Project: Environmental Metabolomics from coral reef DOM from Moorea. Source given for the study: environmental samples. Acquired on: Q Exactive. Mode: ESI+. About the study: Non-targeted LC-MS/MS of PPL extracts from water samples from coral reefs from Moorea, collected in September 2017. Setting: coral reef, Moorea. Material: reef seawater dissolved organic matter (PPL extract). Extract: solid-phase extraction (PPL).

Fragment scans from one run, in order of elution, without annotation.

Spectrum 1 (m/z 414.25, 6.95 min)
165.0917 47
183.1021 60
204.1754 74
259.1336 50
273.1489 48
301.1436 71
319.1547 73
329.1387 48
333.1703 72
347.1495 78
361.1651 68
365.1602 77
379.1751 100
397.1918 47

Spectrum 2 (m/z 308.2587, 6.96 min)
84.0811 6
86.0603 7
87.0443 14
98.0603 15
102.0552 9
104.0708 62
116.0709 41
152.1073 5
170.1180 42
172.1336 42
184.1337 21
238.1807 36
240.1964 88
308.2588 100

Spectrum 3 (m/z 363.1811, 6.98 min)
145.1015 26
157.1016 26
171.1174 23
183.1173 26
225.1289 25
257.1538 27
281.1546 23
285.1492 35
299.1646 44
303.1594 25
317.1755 39
327.1594 33
345.1705 63
363.1805 100

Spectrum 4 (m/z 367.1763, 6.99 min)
161.0965 50
173.0964 45
215.1071 51
229.1230 55
243.1394 62
271.1336 63
289.1435 67
303.1596 60
317.1389 45
331.1544 51
331.1921 47
335.1514 54
349.1648 60
367.1752 100

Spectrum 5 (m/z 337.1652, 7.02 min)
109.0649 34
133.1013 37
157.1015 32
199.1127 36
203.1069 32
213.1284 38
231.1385 37
245.1546 35
259.1335 47
273.1488 43
287.1288 32
319.1544 57
319.1914 33
337.1643 100

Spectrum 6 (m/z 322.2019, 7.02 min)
95.0856 2
112.1123 2
115.0758 3
121.0650 16
124.0760 10
138.0917 4
154.1229 3
192.1389 3
220.1337 6
222.1502 2
238.1451 3
286.1812 5
304.1911 30
322.2020 100

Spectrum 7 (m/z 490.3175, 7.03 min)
81.0702 8
93.0703 12
95.0495 7
109.0653 8
110.0968 71
114.0918 7
135.0810 8
214.2173 7
232.2273 18
416.3180 8
447.3498 7
472.3077 36
473.2174 8
490.3177 100

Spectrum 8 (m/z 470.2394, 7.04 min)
117.0547 86
119.0856 73
232.2279 94
297.1487 59
343.1545 62
361.1653 59
375.1425 60
375.1825 68
385.1649 62
389.1972 61
393.1536 61
403.1783 89
417.1919 66
435.2085 100

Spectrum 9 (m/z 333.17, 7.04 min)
119.0858 24
145.1015 22
171.1171 36
173.1328 25
185.1326 35
199.1118 22
227.1432 23
243.1743 23
255.1388 23
269.1542 29
287.1645 55
315.1595 53
315.1968 24
333.1697 100

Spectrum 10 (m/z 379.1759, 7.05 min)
107.0857 28
133.1009 27
213.1282 28
227.1070 27
241.1226 35
255.1394 33
259.1329 27
283.1331 36
301.1438 41
315.1594 33
343.1548 30
347.1503 29
361.1654 42
379.1748 100

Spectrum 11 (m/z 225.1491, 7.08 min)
85.0651 10
95.0858 10
107.0858 15
109.1015 100
119.0858 11
121.1014 19
147.1171 22
149.0965 30
161.1331 9
165.0915 10
165.1279 13
189.1278 17
207.1385 19
225.1490 32

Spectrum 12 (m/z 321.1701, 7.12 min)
85.0287 36
95.0857 35
110.0968 40
119.0858 28
173.0965 27
201.0920 26
215.1438 27
243.1385 40
257.1538 32
261.1484 32
275.1640 33
285.1486 27
303.1590 64
321.1694 100

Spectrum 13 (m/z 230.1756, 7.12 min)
85.0650 3
88.1123 16
111.0444 6
115.0757 3
119.0858 3
170.1544 78
172.9430 4
177.1281 4
180.1389 2
190.9539 3
195.1385 8
198.1493 100
212.2020 2
213.1496 2

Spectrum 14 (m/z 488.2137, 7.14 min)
85.0287 2
87.0443 2
103.0392 5
113.0236 31
149.0238 50
171.0658 100
189.0763 7
207.0659 34
231.1388 2
247.1181 28
265.1075 30
421.1873 2
447.3486 3
453.1721 4

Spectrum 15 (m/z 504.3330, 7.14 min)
81.0703 6
93.0703 6
95.0495 4
95.0860 5
107.0858 5
109.0653 5
110.0967 86
119.0862 4
123.0809 4
147.0812 4
181.0868 4
430.3316 8
486.3228 32
504.3340 100

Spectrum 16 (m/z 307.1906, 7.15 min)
109.0652 17
123.0806 21
145.1015 22
151.0758 100
159.1172 17
187.1123 20
189.1279 35
201.1278 16
207.1384 46
229.1228 18
233.1175 20
289.1440 17
289.1802 38
307.1907 42

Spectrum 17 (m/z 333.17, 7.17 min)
107.0859 8
135.0444 100
145.1016 10
157.1017 10
171.1169 8
213.1277 8
227.1432 9
241.1220 8
255.1382 11
269.1537 9
273.1494 8
287.1645 12
315.1597 16
333.1706 38

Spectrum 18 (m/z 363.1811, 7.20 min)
159.0806 21
171.1174 20
173.0967 20
225.1282 25
239.1441 21
243.1381 21
257.1530 20
271.1705 22
285.1494 30
299.1646 35
317.1758 32
327.1598 26
345.1703 48
363.1805 100

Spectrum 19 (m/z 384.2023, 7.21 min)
243.1387 50
257.1179 36
271.1332 38
289.1439 62
303.1595 54
307.1543 47
317.1390 47
321.1703 67
331.1540 51
331.1909 35
335.1495 77
349.1649 100
349.2020 41
367.1757 84

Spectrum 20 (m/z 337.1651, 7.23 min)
107.0859 36
133.1015 40
145.1014 35
159.1172 38
171.1173 35
217.1225 39
231.1383 37
235.1338 42
245.1533 39
259.1338 52
273.1489 35
291.1598 38
319.1544 64
337.1637 100

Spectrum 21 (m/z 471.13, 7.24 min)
114.0916 3
143.1182 4
185.1290 3
281.0992 2
307.2383 100
308.2456 3
309.2539 28
343.2162 2
471.1271 20

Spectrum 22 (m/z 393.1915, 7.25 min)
87.0443 37
109.0650 32
121.0649 32
135.0812 32
157.1014 29
213.1274 28
255.1384 29
269.1541 39
297.1489 35
315.1595 43
329.1754 33
357.1703 32
375.1811 56
393.1913 100

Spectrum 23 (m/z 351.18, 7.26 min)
119.0858 40
145.1014 38
157.1013 45
159.1171 40
175.1123 40
185.0964 36
213.1279 38
231.1377 37
241.1225 36
273.1491 46
287.1643 48
315.1592 49
333.1699 54
351.1806 100

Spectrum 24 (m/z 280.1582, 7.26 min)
81.0702 18
83.0495 12
86.0603 24
95.0858 23
107.0858 11
109.1015 11
121.1015 10
124.0066 33
163.1486 14
180.1750 11
181.1591 12
198.1857 81
262.1476 38
280.1578 100

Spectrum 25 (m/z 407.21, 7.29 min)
81.0702 35
107.0859 38
109.0647 35
119.0858 36
145.1014 42
157.1021 36
173.0967 34
241.1227 38
255.1397 35
269.1187 37
301.1441 41
329.1751 36
389.1984 42
407.2091 100

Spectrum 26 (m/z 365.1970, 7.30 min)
107.0857 61
145.1016 53
157.1017 51
171.1172 59
199.1121 51
241.1229 51
255.1386 48
269.1539 48
287.1285 66
301.1803 57
329.1756 63
347.1490 49
347.1863 86
365.1975 100

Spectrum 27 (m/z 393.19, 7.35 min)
107.0861 29
131.0859 28
157.1017 26
171.1176 26
173.0968 28
255.1380 29
269.1541 35
297.1488 27
315.1592 33
329.1755 27
343.1554 29
361.1658 34
375.1823 44
393.1909 100

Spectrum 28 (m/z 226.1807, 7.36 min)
81.0702 27
83.0859 24
93.0701 12
95.0857 24
97.1014 16
107.0858 21
121.1014 18
163.1485 35
173.1329 10
180.1751 78
181.1591 12
198.1857 11
208.1701 11
226.1807 100

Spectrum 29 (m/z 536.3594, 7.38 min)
93.0703 6
100.1123 21
105.0704 4
109.0652 4
110.0967 50
119.0861 4
134.0967 20
184.2065 15
202.2167 17
430.3318 6
448.3429 14
500.3384 5
518.3492 16
536.3601 100

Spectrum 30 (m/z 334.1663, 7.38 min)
81.0693 2
84.0800 3
95.0857 3
107.0848 2
196.2064 31
202.1224 5
203.1302 2
214.2171 100
236.1996 2
254.2096 88
260.0910 3
285.1346 3
302.1044 3
316.1574 3

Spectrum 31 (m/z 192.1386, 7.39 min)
91.0544 2
100.0759 15
119.0495 69
174.1011 2
192.1387 100

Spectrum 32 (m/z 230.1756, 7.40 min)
81.0701 5
93.0700 6
95.0856 4
97.0649 7
107.0857 8
121.1013 3
135.1169 36
145.1014 4
152.1436 19
153.1276 23
163.1119 8
170.1542 7
180.1385 7
198.1490 100

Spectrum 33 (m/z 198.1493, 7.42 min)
79.0546 11
81.0703 14
93.0701 25
95.0858 12
97.0650 21
100.0759 11
107.0857 29
111.1172 12
135.1171 75
152.1438 71
153.1278 31
170.1543 17
180.1387 11
198.1494 100

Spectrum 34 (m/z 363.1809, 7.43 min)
107.0856 26
157.1017 25
171.1173 24
215.1077 24
257.1538 25
267.1385 26
285.1487 38
299.1646 34
303.1601 24
317.1757 31
327.1594 39
345.1698 50
345.2071 25
363.1805 100

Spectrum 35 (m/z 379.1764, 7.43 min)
107.0857 28
119.0857 23
145.1013 27
157.1015 23
199.1123 24
241.1231 28
255.1384 29
283.1333 23
301.1434 28
315.1598 25
319.1543 24
347.1469 26
361.1635 30
379.1742 100

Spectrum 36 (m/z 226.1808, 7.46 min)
81.0703 15
83.0858 7
84.9600 9
93.0702 13
95.0857 9
107.0858 14
121.1014 9
125.0966 8
143.9972 7
149.1329 7
162.0079 13
180.1750 27
208.1702 45
226.1810 100

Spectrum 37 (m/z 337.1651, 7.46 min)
97.0287 30
151.0757 40
175.1121 19
189.1277 19
199.1125 16
207.1383 20
217.1223 16
235.1334 100
259.1335 20
273.1490 16
305.1750 16
319.1549 22
319.1906 17
337.1629 42

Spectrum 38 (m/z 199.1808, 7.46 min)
83.0858 11
100.0758 86
117.1025 6
199.1808 100

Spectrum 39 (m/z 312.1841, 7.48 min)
154.0175 4
195.1944 5
199.1894 3
213.2049 12
214.2172 10
215.2205 4
217.0870 3
232.2275 6
277.1424 3
277.1670 8
294.1740 5
294.2215 3
295.1772 100
312.1866 5

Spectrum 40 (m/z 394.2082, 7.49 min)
87.0443 81
101.0599 55
105.0549 4
119.0705 53
155.0706 100
173.0813 46
187.0968 15
191.0917 7
205.1076 40
241.1073 7
259.1179 19
273.1330 3
291.1442 15

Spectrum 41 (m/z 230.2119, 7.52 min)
81.0701 33
83.0857 39
95.0856 48
97.0649 21
97.1012 54
107.0856 27
111.0805 20
121.1012 50
125.0961 21
135.1169 34
139.1118 20
177.1639 100
195.1744 54
212.2010 26

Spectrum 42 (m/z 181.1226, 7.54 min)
79.0545 13
91.0544 4
93.0701 22
105.0701 23
107.0857 100
121.0654 2
121.1014 97
125.0600 2
131.0857 7
135.1171 2
149.0964 49
163.1121 4
181.1223 12

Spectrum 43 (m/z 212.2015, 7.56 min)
81.0702 18
83.0858 24
88.9528 14
93.0701 11
95.0857 22
97.0650 14
97.1014 32
100.0759 23
114.0917 11
121.1014 19
135.1171 16
177.1641 38
195.1740 20
212.2016 100

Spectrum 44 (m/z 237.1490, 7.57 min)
93.0701 7
113.0599 7
123.0807 34
124.0886 7
125.0963 18
135.1171 7
145.1015 9
149.1329 5
159.1172 7
163.1122 6
177.1278 14
205.1228 8
219.1385 9
237.1491 100

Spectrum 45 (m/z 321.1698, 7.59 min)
107.0858 32
119.0856 33
121.1014 34
133.1015 35
145.1016 33
159.1171 33
179.1070 38
243.1382 44
257.1544 50
261.1479 35
275.1644 35
285.1487 37
303.1594 71
321.1697 100

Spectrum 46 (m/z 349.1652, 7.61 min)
119.0857 27
157.1011 28
187.1123 27
197.1329 27
229.1227 31
243.1379 31
271.1335 29
271.1683 26
285.1852 27
303.1596 29
313.1803 28
331.1537 38
331.1904 45
349.1639 100

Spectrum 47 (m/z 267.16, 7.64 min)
97.0651 31
119.0859 27
133.1014 22
147.0807 23
161.0969 23
175.1121 23
189.1279 37
193.1228 36
207.1023 24
207.1385 93
217.1230 58
235.1335 99
249.1492 26
267.1600 100

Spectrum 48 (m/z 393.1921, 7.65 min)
81.0703 26
95.0858 27
109.0653 25
119.0859 30
121.1015 29
145.1016 30
157.1016 27
161.0964 27
173.0967 31
255.1388 35
301.1436 29
315.1590 40
375.1800 36
393.1903 100

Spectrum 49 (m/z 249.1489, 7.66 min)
95.0494 56
105.0701 18
119.0859 23
133.1016 19
145.1015 21
157.1015 17
161.0964 21
175.0760 15
175.1124 16
189.0915 27
189.1278 30
203.1438 20
231.1384 38
249.1483 100

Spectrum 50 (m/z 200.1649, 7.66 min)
81.0702 99
85.0650 50
91.0544 11
95.0857 100
97.0650 9
99.0806 10
105.0701 15
119.0857 15
121.1014 13
123.1170 17
137.1327 10
147.1171 58
165.1278 42
183.1383 19

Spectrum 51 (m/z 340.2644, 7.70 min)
107.0859 2
203.1071 2
217.1230 2
231.1391 2
245.1181 3
245.1540 2
259.1706 2
277.1432 2
291.1226 3
305.1378 3
305.1743 4
323.1486 4
323.1855 4
340.2639 100

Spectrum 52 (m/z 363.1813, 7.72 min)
95.0858 28
105.0699 26
119.0859 25
133.1014 25
157.1019 26
243.1380 26
257.1541 27
285.1491 34
299.1643 30
303.1596 29
317.1755 31
327.1591 26
345.1703 65
363.1804 100

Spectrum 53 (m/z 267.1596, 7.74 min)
93.0702 20
95.0858 17
97.0651 29
119.0858 17
151.0759 20
151.1121 18
175.1122 18
189.1278 28
193.1227 37
207.1385 92
217.1230 53
235.1335 93
249.1492 19
267.1596 100

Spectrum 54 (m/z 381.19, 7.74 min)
95.0858 81
109.0652 66
135.0807 65
157.1017 62
171.1170 72
173.0961 78
187.1123 62
243.1386 78
271.1335 68
285.1494 69
289.1436 69
303.1597 77
331.1555 66
381.1932 100

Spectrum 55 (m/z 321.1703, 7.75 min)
107.0860 26
133.1013 28
145.1015 27
159.1170 31
187.1123 27
201.1275 35
215.1436 29
243.1384 43
257.1541 31
261.1482 38
275.1649 32
303.1592 60
303.1958 28
321.1698 100

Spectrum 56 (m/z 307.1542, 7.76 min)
145.1018 36
159.1172 43
173.0971 40
187.1124 40
201.1276 38
215.1069 33
229.1232 46
247.1332 45
261.1497 35
271.1688 37
275.1287 41
289.1441 36
289.1800 56
307.1534 100

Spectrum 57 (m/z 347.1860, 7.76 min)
107.0858 20
119.0862 18
145.1015 19
157.1019 18
199.1122 19
213.1277 20
241.1589 19
255.1390 19
269.1542 31
283.1699 28
287.1650 20
301.1805 25
329.1756 40
347.1857 100

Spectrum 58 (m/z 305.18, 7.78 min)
145.1017 52
157.1019 69
159.1172 56
163.0761 51
171.1175 66
173.1334 49
185.0967 51
185.1326 62
199.1117 60
203.1073 50
245.1167 52
245.1547 73
259.1702 57
287.1646 100

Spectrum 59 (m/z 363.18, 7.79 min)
93.0703 31
107.0860 27
119.0861 27
145.1017 28
157.1015 28
197.1331 27
215.1076 27
257.1539 29
271.1694 31
285.1491 42
299.1647 40
317.1755 41
345.1704 55
363.1801 100

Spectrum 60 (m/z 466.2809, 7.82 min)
84.0447 9
93.0701 8
102.0550 11
107.0856 7
109.0650 9
124.0761 8
133.1016 8
142.0868 8
214.2171 13
385.2029 9
399.1808 8
431.2066 14
448.2705 100
466.2831 67
